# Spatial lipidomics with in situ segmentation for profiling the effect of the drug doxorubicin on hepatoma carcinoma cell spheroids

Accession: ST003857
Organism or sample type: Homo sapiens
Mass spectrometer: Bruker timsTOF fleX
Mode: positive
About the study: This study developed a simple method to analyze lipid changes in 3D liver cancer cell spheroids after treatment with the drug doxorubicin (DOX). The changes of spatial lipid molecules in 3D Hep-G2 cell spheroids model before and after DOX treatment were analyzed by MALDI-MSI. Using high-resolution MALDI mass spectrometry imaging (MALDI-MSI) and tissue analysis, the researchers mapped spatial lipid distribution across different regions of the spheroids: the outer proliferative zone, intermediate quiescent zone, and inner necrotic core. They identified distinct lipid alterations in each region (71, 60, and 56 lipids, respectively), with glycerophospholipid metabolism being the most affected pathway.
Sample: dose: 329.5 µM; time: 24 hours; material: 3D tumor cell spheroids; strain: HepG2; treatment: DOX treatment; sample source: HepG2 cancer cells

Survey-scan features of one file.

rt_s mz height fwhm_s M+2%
775 732.545 1.5e4 1 -
775 273.036 1.2e4 0 -
775 758.560 8.2e3 1 -
775 787.595 4.7e3 1 -
775 780.542 4.6e3 1 -
776 395.111 5.1e3 1 4
776 761.579 6.7e3 2 -
777 758.560 5.9e3 1 -
777 733.548 5.8e3 1 -
777 706.529 5.2e3 1 -
777 754.526 6.9e3 1 -
777 273.036 8.5e3 1 3
777 760.575 1.5e4 1 -
777 395.111 6.8e3 1 -
778 760.575 1.6e4 1 12
778 782.558 1.1e4 1 25
778 732.545 1.1e4 1 -
778 786.591 1.0e4 1 29
778 808.573 7.5e3 1 -
778 758.560 7.4e3 1 -
778 780.541 4.5e3 0 -
778 273.036 1.3e4 1 -
779 395.111 6.4e3 1 -
779 274.039 4.5e3 0 -
779 361.968 7.9e3 1 -
780 758.560 6.4e3 1 -
780 433.234 4.2e3 1 -
780 361.967 5.6e3 1 5
780 273.036 1.2e4 1 -
782 395.111 8.7e3 1 3
782 527.152 6.6e3 1 -
782 381.075 4.2e3 1 12
782 273.036 5.0e3 1 -
783 808.573 6.2e3 0 -
783 780.542 3.9e3 1 -
783 786.591 9.7e3 1 -
783 758.560 8.0e3 1 -
783 733.548 6.6e3 0 -
783 273.036 1.4e4 1 -
783 361.967 3.7e3 0 -
783 760.575 1.6e4 0 14
783 732.545 1.4e4 0 -
783 782.557 9.3e3 0 -
783 754.526 6.6e3 0 -
783 706.529 4.9e3 0 12
783 788.604 3.9e3 0 12
783 734.557 3.8e3 0 -
784 395.111 6.3e3 1 4
784 783.561 4.0e3 1 -
785 457.014 6.3e3 0 -
785 273.036 1.1e4 1 -
785 782.558 8.9e3 2 -
785 761.579 6.9e3 1 -
785 754.526 6.2e3 2 -
785 706.529 5.8e3 1 -
785 733.548 5.3e3 1 -
786 760.576 1.5e4 0 -
786 732.545 1.1e4 0 23
786 273.036 9.1e3 0 -
786 758.560 6.0e3 0 -
786 395.111 5.0e3 1 -
786 732.545 1.0e4 1 -
786 273.035 6.9e3 0 -
786 760.575 1.5e4 1 14
786 786.591 9.3e3 1 26
786 758.560 6.1e3 1 -
786 808.573 5.8e3 2 -
787 395.111 5.6e3 1 4
788 433.233 5.0e3 1 10
788 361.967 7.6e3 1 6
788 274.039 4.8e3 1 -
789 361.967 4.0e3 1 -
789 395.111 7.8e3 2 -
789 239.103 3.9e3 1 -
790 527.152 5.9e3 2 -
790 203.050 3.9e3 2 -
790 381.075 4.0e3 2 -
791 184.070 2.1e4 0 -
791 760.575 1.6e4 0 -
791 786.591 1.3e4 0 -
791 273.036 1.1e4 0 -
791 758.560 1.1e4 0 -
791 733.548 6.8e3 0 -
791 361.967 4.0e3 0 -
792 732.544 1.5e4 0 -
792 273.035 9.0e3 0 -
792 761.579 7.9e3 0 -
792 754.526 5.8e3 2 -
792 706.529 4.7e3 0 -
792 395.111 5.6e3 1 -
792 273.036 8.5e3 0 -
792 706.529 4.5e3 1 12
792 788.604 3.9e3 2 -
794 782.557 8.5e3 5 -
794 457.014 4.6e3 0 -
794 395.111 6.2e3 1 -
795 808.573 5.8e3 1 -
795 760.575 1.6e4 1 12
795 732.545 1.2e4 1 22
795 786.591 1.1e4 1 27
